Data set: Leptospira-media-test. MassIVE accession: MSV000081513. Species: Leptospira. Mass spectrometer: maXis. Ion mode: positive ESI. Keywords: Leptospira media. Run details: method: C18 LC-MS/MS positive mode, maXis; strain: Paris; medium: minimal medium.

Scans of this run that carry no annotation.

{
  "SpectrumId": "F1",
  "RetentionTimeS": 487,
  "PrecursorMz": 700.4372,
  "mz_values": [89.0617, 95.0477, 133.0858, 175.0954, 177.1118, 199.0981, 243.1226, 283.1792, 287.1493, 311.2958, 312.2992, 331.1718, 375.1981, 393.2076, 437.2347, 481.2696, 525.2852, 697.4189, 697.9210, 698.4211, 698.9250, 700.4296],
  "intensity_values": [51, 12, 82, 11, 23, 15, 17, 12, 12, 525, 115, 14, 16, 12, 22, 13, 14, 90, 61, 24, 19, 1000]
}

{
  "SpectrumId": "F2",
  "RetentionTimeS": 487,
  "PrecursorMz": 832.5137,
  "mz_values": [89.0604, 133.0847, 177.1145, 305.1569, 311.2952, 312.3006, 313.2998, 331.1754, 393.2134, 481.2623, 525.2933, 744.4554, 744.9615, 766.4662, 766.9698, 788.9921, 810.5002, 829.4996, 830.0040, 830.5043, 830.9995, 832.5093],
  "intensity_values": [49, 71, 27, 20, 487, 90, 17, 12, 13, 13, 20, 24, 22, 22, 22, 15, 23, 57, 56, 55, 12, 1000]
}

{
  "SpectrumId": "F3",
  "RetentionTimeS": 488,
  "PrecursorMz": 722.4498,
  "mz_values": [89.0610, 95.0852, 131.0693, 133.0863, 155.0691, 177.1134, 261.1335, 287.1479, 311.2963, 312.3003, 313.2988, 331.1754, 375.1973, 393.2125, 437.2373, 481.2567, 525.2969, 719.4300, 719.9348, 720.4365, 720.9282, 722.4430],
  "intensity_values": [53, 10, 14, 70, 10, 43, 12, 11, 518, 118, 17, 20, 12, 15, 15, 12, 9, 64, 56, 30, 12, 1000]
}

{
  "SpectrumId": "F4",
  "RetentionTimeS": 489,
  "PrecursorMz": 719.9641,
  "mz_values": [89.0610, 111.0441, 113.0602, 131.0722, 133.0872, 137.0614, 155.0728, 177.1132, 199.0981, 261.1324, 287.1508, 305.1599, 311.2956, 312.2992, 327.2061, 331.1731, 349.1876, 375.2006, 393.2110, 437.2356, 481.2646, 717.4794],
  "intensity_values": [67, 25, 17, 25, 140, 21, 26, 60, 23, 31, 29, 16, 1000, 182, 22, 34, 18, 26, 20, 20, 31, 77]
}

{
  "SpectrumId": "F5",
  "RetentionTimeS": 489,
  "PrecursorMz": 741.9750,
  "mz_values": [71.0871, 89.0608, 133.0873, 175.0999, 177.1103, 199.1011, 221.1366, 243.1215, 261.1284, 267.2751, 287.1478, 305.1549, 311.2958, 312.2998, 313.2988, 331.1762, 375.2035, 393.2055, 437.2397, 481.2586, 525.2838, 656.4178],
  "intensity_values": [21, 75, 145, 19, 34, 22, 22, 27, 27, 20, 24, 24, 1000, 240, 23, 29, 23, 18, 28, 28, 21, 29]
}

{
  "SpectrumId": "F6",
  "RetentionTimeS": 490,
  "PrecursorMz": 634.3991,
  "mz_values": [87.0457, 89.0590, 109.1033, 111.0441, 133.0887, 137.0592, 155.0650, 177.1153, 243.1243, 267.2803, 287.1488, 311.2954, 312.2982, 349.1844, 602.3653, 631.3777, 631.4275, 631.8782, 632.3976, 634.3917],
  "intensity_values": [27, 39, 33, 30, 76, 22, 22, 36, 27, 21, 28, 561, 162, 23, 24, 101, 35, 65, 59, 1000]
}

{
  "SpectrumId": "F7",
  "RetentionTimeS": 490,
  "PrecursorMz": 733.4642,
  "mz_values": [87.0453, 89.0582, 133.0867, 177.1125, 261.1286, 305.1565, 311.2967, 312.2990, 393.2146, 437.2319, 481.2667, 553.7740, 678.4207, 678.9120, 679.4214, 700.4321, 700.9326, 701.4298, 701.9465, 717.3972, 729.9274, 730.4314],
  "intensity_values": [32, 44, 143, 49, 52, 55, 1000, 235, 51, 58, 66, 39, 89, 55, 33, 168, 285, 167, 59, 60, 41, 54]
}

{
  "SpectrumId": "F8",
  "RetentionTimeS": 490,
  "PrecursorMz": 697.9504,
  "mz_values": [87.0431, 89.0609, 109.1049, 131.0711, 133.0870, 155.0732, 177.1121, 195.1219, 199.0967, 217.1055, 243.1221, 287.1527, 305.1632, 311.2955, 312.2983, 313.3041, 331.1753, 375.1978, 437.2373, 481.2581, 525.2933, 634.3970],
  "intensity_values": [25, 37, 25, 15, 107, 28, 48, 16, 18, 16, 31, 32, 21, 1000, 173, 15, 23, 21, 22, 17, 18, 18]
}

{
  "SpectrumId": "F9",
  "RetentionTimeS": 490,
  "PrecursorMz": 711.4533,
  "mz_values": [89.0609, 133.0860, 177.1136, 239.1505, 261.1354, 267.2701, 311.2967, 312.3010, 313.3027, 437.2285, 481.2616, 553.2706, 656.4063, 656.9042, 678.4235, 678.9174, 679.4215, 695.8862, 707.9261, 708.4104, 708.9327, 709.4254],
  "intensity_values": [38, 87, 35, 42, 40, 39, 1000, 276, 40, 55, 38, 43, 35, 48, 155, 261, 184, 32, 40, 47, 35, 35]
}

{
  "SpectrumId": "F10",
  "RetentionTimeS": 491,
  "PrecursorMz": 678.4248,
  "mz_values": [87.0449, 89.0607, 95.0851, 109.1030, 133.0876, 155.0689, 177.1127, 199.0961, 243.1198, 267.2704, 287.1510, 311.2976, 312.3004, 313.3011, 331.1809, 419.2343, 675.4114, 675.8477, 675.9117, 676.4104, 676.9096, 678.4166],
  "intensity_values": [15, 45, 11, 12, 104, 11, 37, 11, 11, 23, 34, 750, 167, 24, 24, 12, 73, 11, 53, 45, 18, 1000]
}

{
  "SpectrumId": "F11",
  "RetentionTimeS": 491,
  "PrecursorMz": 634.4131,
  "mz_values": [89.0602, 113.0522, 133.0874, 155.0737, 177.1138, 199.0961, 243.1241, 267.2666, 287.1536, 311.2974, 312.2975, 313.2985, 331.1777, 393.2052, 602.8688, 631.3830, 631.4315, 631.8851, 632.3820],
  "intensity_values": [87, 26, 138, 39, 53, 30, 63, 31, 60, 1000, 222, 25, 24, 31, 32, 181, 62, 96, 35]
}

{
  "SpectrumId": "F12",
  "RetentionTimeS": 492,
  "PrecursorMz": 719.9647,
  "mz_values": [89.0614, 95.0860, 99.0459, 111.0449, 133.0864, 134.0878, 155.0719, 177.1123, 287.1419, 311.2961, 312.2989, 313.2971, 331.1731, 349.1861, 375.2015, 393.2129, 437.2374, 481.2586, 656.3975, 678.9182, 716.4614, 717.4753],
  "intensity_values": [53, 18, 17, 14, 118, 20, 14, 52, 20, 1000, 188, 26, 19, 15, 26, 23, 26, 15, 24, 17, 44, 64]
}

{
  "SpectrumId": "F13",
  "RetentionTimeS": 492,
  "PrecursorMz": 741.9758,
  "mz_values": [87.0445, 89.0602, 99.0446, 109.1022, 111.0435, 133.0861, 137.0591, 155.0732, 177.1146, 225.1147, 284.2715, 311.2963, 312.2995, 313.3028, 437.2357, 481.2655, 656.4073, 656.9103, 678.4090, 678.9227, 700.4305, 700.9339],
  "intensity_values": [21, 31, 18, 17, 15, 104, 18, 23, 43, 14, 24, 1000, 197, 23, 29, 14, 25, 14, 30, 17, 30, 14]
}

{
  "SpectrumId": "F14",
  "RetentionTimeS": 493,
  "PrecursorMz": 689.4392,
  "mz_values": [89.0596, 133.0859, 177.1127, 184.0735, 261.1351, 267.2684, 283.2608, 309.2751, 311.2940, 312.2619, 312.2974, 393.2147, 437.2424, 481.2613, 634.3940, 634.8960, 656.4019, 656.9025, 657.4085, 657.9114, 686.4117, 686.8926],
  "intensity_values": [52, 138, 52, 147, 62, 39, 106, 37, 1000, 37, 385, 44, 57, 42, 51, 43, 152, 183, 89, 51, 48, 36]
}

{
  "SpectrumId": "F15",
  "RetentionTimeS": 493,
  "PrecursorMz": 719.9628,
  "mz_values": [89.0597, 111.0472, 131.0749, 133.0857, 155.0724, 157.0872, 177.1128, 184.0752, 243.1246, 267.2664, 311.2961, 312.2988, 313.3023, 331.1760, 375.2060, 393.2185, 437.2377, 577.5157, 656.4065, 656.9019, 716.4673, 717.4697],
  "intensity_values": [48, 20, 21, 120, 23, 16, 49, 24, 27, 18, 1000, 209, 20, 31, 20, 17, 35, 22, 26, 31, 174, 177]
}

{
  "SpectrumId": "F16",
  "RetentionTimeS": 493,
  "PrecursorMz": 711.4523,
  "mz_values": [89.0621, 133.0847, 155.0740, 283.2682, 305.1582, 309.2829, 311.2951, 312.2944, 481.2639, 553.2726, 656.3976, 656.9122, 678.4180, 678.9178, 679.4214, 679.9261, 695.3796, 708.3994, 708.9225],
  "intensity_values": [57, 86, 45, 100, 54, 37, 1000, 130, 41, 44, 101, 75, 270, 252, 156, 105, 67, 43, 51]
}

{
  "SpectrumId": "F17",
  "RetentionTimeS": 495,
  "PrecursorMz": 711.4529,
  "mz_values": [89.0611, 133.0850, 283.2628, 284.2733, 309.2791, 311.2958, 312.3016, 313.2980, 553.7639, 615.4455, 656.4070, 656.9075, 678.4188, 678.9224, 679.4195, 695.3793, 703.5062, 708.4135, 711.4458],
  "intensity_values": [52, 77, 170, 50, 44, 1000, 240, 40, 49, 46, 120, 80, 167, 190, 92, 44, 41, 90, 80]
}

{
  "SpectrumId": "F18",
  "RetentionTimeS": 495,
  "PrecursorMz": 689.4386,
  "mz_values": [133.0824, 184.0724, 283.2652, 311.2962, 312.3008, 634.8890, 656.4103, 656.9041, 657.4093, 657.9086, 685.9182, 686.4053],
  "intensity_values": [66, 103, 183, 1000, 183, 66, 106, 200, 189, 86, 59, 52]
}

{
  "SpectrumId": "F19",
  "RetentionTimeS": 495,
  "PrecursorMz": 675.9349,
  "mz_values": [89.0604, 95.0851, 133.0873, 137.0629, 155.0733, 177.1167, 217.1052, 243.1206, 311.2257, 311.2958, 312.3004, 313.3068, 331.1722, 375.2025, 463.2564, 672.4391, 673.4486],
  "intensity_values": [73, 24, 128, 44, 22, 40, 20, 27, 25, 1000, 209, 31, 20, 21, 22, 86, 183]
}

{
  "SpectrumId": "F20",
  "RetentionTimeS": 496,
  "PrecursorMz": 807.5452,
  "mz_values": [283.2679, 284.2659, 311.2944, 525.2944, 700.4333, 722.4399, 722.9420, 723.4410, 744.4548, 744.9570, 804.4672, 804.5230, 805.5262, 807.5446],
  "intensity_values": [21, 19, 47, 9, 12, 26, 16, 13, 16, 15, 8, 17, 50, 1000]
}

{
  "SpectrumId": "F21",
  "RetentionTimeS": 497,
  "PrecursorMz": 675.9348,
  "mz_values": [89.0608, 111.0442, 133.0858, 177.1122, 311.2969, 312.3011, 581.2481, 672.4304, 673.4520],
  "intensity_values": [45, 29, 91, 44, 845, 208, 42, 81, 1000]
}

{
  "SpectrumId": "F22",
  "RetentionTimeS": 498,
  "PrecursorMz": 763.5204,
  "mz_values": [133.0815, 283.2695, 284.2687, 311.2958, 312.2968, 678.9128, 700.4375, 700.9267, 760.4801, 761.4999, 763.5208],
  "intensity_values": [8, 13, 17, 43, 11, 11, 17, 8, 8, 39, 1000]
}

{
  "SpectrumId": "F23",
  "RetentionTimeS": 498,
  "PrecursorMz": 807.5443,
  "mz_values": [284.2649, 309.2809, 803.5047, 804.5157, 805.5316, 807.5468],
  "intensity_values": [44, 37, 36, 64, 136, 1000]
}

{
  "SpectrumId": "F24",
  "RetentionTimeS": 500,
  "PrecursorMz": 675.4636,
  "mz_values": [133.0867, 184.0765, 311.2971, 312.3007, 673.3717, 673.4490, 675.4670],
  "intensity_values": [21, 14, 126, 37, 17, 302, 1000]
}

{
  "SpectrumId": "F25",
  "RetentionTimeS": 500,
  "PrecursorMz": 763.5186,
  "mz_values": [89.0604, 133.0878, 309.2803, 311.2971, 760.4941, 761.5027, 763.5195],
  "intensity_values": [42, 48, 63, 78, 50, 141, 1000]
}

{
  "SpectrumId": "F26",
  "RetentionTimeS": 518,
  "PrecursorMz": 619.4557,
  "mz_values": [269.9393, 289.9442, 291.9429, 309.9560, 331.9556, 333.9527, 351.9580, 353.9533, 373.9639, 393.9729, 395.9659, 413.9796, 415.9756, 455.9877, 457.9826, 475.9962, 477.9906, 478.9856, 540.0074, 541.0106, 558.0191, 559.0203],
  "intensity_values": [31, 42, 31, 27, 86, 30, 65, 43, 37, 155, 32, 112, 136, 138, 43, 178, 337, 29, 1000, 89, 322, 28]
}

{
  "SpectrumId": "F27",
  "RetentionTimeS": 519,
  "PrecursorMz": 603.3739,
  "mz_values": [133.0906, 311.2994, 312.3000, 601.4158, 603.3729],
  "intensity_values": [61, 259, 44, 43, 1000]
}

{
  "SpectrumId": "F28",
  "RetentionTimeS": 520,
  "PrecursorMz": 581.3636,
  "mz_values": [311.2962, 312.2969, 581.3601],
  "intensity_values": [295, 63, 1000]
}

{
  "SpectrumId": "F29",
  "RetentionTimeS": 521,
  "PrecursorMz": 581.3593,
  "mz_values": [311.2957, 312.2953, 579.3581, 581.3604],
  "intensity_values": [264, 61, 34, 1000]
}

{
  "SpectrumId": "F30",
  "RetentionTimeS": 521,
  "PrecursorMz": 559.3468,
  "mz_values": [311.2959, 312.2994, 559.3480],
  "intensity_values": [237, 54, 1000]
}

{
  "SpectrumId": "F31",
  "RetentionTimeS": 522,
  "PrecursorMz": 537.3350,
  "mz_values": [282.2790, 311.2636, 311.2965, 312.3024, 497.2809, 535.3265, 537.3329],
  "intensity_values": [40, 37, 327, 72, 30, 28, 1000]
}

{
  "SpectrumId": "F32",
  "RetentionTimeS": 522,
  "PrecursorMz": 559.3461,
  "mz_values": [311.2583, 311.2964, 312.2914, 557.3812, 559.3456],
  "intensity_values": [34, 251, 44, 42, 1000]
}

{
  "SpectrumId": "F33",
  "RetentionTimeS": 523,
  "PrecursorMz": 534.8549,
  "mz_values": [282.2763, 311.2952],
  "intensity_values": [99, 1000]
}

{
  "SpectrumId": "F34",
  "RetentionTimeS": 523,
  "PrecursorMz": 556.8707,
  "mz_values": [311.2966],
  "intensity_values": [1000]
}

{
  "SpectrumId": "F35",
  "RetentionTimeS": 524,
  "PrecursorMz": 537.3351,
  "mz_values": [311.2948, 312.2977, 535.3264, 537.3346],
  "intensity_values": [345, 75, 60, 1000]
}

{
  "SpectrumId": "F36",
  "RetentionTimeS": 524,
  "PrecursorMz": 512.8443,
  "mz_values": [311.2972],
  "intensity_values": [1000]
}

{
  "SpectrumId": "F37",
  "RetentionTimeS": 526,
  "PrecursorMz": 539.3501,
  "mz_values": [282.2823, 311.2966, 312.2954, 536.5814, 537.3342, 537.8408, 539.3513],
  "intensity_values": [50, 300, 67, 74, 294, 83, 1000]
}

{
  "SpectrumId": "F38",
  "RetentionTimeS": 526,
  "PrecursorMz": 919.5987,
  "mz_values": [311.2942, 312.3020, 919.5969],
  "intensity_values": [21, 26, 1000]
}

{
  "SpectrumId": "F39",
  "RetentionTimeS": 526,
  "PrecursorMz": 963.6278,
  "mz_values": [311.2987, 312.3015, 963.6265],
  "intensity_values": [148, 54, 1000]
}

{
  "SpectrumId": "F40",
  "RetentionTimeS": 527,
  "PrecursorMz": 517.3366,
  "mz_values": [311.2951, 515.3221, 515.8163, 517.3383],
  "intensity_values": [438, 153, 69, 1000]
}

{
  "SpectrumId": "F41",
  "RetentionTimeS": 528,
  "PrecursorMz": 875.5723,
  "mz_values": [311.2952, 312.2984, 875.5715],
  "intensity_values": [22, 16, 1000]
}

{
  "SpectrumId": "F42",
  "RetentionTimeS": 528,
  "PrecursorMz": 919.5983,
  "mz_values": [311.2977, 312.2986, 919.5975],
  "intensity_values": [101, 34, 1000]
}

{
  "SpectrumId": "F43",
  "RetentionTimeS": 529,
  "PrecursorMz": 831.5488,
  "mz_values": [311.2920, 312.2990, 410.2464, 829.0285, 831.5443],
  "intensity_values": [12, 12, 8, 17, 1000]
}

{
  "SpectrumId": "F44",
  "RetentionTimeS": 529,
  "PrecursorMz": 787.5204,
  "mz_values": [311.2946, 787.5198],
  "intensity_values": [15, 1000]
}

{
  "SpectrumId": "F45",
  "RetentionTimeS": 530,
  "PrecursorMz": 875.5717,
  "mz_values": [89.0624, 133.0864, 311.2971, 312.3018, 313.2986, 875.5762],
  "intensity_values": [31, 31, 400, 104, 27, 1000]
}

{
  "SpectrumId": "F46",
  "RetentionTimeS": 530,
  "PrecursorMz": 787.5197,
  "mz_values": [311.2916, 787.5206],
  "intensity_values": [13, 1000]
}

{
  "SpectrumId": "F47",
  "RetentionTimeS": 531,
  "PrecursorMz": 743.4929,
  "mz_values": [603.5320, 743.4933],
  "intensity_values": [18, 1000]
}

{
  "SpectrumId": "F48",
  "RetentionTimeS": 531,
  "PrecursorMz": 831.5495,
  "mz_values": [133.0853, 311.2423, 311.2955, 312.3007, 813.5956, 814.5934, 829.0429, 831.5457],
  "intensity_values": [67, 39, 912, 275, 46, 36, 38, 1000]
}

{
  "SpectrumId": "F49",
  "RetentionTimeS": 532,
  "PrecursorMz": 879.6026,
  "mz_values": [311.2979, 312.3063, 875.5698, 876.5724, 877.5967, 879.6031],
  "intensity_values": [17, 19, 25, 27, 18, 1000]
}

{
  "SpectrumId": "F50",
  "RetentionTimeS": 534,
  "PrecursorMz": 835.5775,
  "mz_values": [311.2932, 312.3009, 832.5619, 835.5773],
  "intensity_values": [27, 24, 28, 1000]
}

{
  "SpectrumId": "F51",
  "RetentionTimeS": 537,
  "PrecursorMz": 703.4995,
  "mz_values": [124.9989, 184.0746, 185.0763, 312.3001, 401.3507, 699.9719, 700.4797, 703.4991],
  "intensity_values": [11, 457, 23, 12, 10, 33, 19, 1000]
}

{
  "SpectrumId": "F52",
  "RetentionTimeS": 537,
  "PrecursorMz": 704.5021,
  "mz_values": [184.0743, 185.0756, 704.5023],
  "intensity_values": [1000, 66, 890]
}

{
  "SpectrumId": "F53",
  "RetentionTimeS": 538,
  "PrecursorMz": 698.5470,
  "mz_values": [133.0866, 184.0743, 311.2956, 312.2973, 384.3196],
  "intensity_values": [78, 542, 1000, 269, 66]
}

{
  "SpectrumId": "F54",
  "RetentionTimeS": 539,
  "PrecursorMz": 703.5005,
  "mz_values": [184.0741, 185.0789, 186.0806, 384.3296, 401.3559, 699.9826, 700.4867, 700.9928, 703.4977],
  "intensity_values": [1000, 105, 33, 47, 37, 240, 105, 68, 933]
}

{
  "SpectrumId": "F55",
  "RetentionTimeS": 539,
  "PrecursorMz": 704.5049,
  "mz_values": [184.0742, 185.0758, 385.3336, 701.4791, 704.5007],
  "intensity_values": [1000, 40, 25, 26, 281]
}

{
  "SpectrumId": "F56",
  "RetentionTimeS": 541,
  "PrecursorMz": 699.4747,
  "mz_values": [184.0736, 311.2929, 384.3223, 401.3527, 447.2933, 699.4775],
  "intensity_values": [792, 96, 57, 83, 51, 1000]
}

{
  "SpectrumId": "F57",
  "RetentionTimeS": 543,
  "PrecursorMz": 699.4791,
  "mz_values": [105.0701, 184.0744, 355.3012, 384.3285, 385.3294, 386.3377, 401.2986, 401.3553, 402.3606, 505.3601, 665.5994, 666.6069, 667.6046, 699.4785],
  "intensity_values": [40, 448, 95, 1000, 214, 34, 43, 601, 180, 30, 391, 118, 43, 520]
}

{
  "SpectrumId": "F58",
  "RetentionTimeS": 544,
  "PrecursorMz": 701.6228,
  "mz_values": [105.0701, 131.0864, 145.1012, 184.0740, 187.1482, 201.1637, 286.2143, 355.2994, 367.2998, 368.3034, 384.3280, 385.3311, 386.3327, 401.2751, 401.3534, 402.3564, 403.3604, 665.5999, 666.6030, 667.6121, 699.4731, 699.9793],
  "intensity_values": [18, 20, 15, 314, 13, 13, 16, 94, 32, 14, 1000, 296, 40, 16, 488, 159, 28, 373, 161, 48, 130, 88]
}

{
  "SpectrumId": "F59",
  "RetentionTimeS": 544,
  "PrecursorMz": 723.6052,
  "mz_values": [666.4812, 723.6022],
  "intensity_values": [16, 1000]
}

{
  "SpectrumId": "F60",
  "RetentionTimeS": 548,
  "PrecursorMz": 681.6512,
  "mz_values": [100.1138, 364.3605, 365.3597, 381.3118, 381.3875, 382.3872, 383.3926, 645.6314, 646.6321, 647.6413, 663.6277, 681.6520],
  "intensity_values": [69, 250, 42, 38, 1000, 315, 64, 820, 364, 62, 46, 29]
}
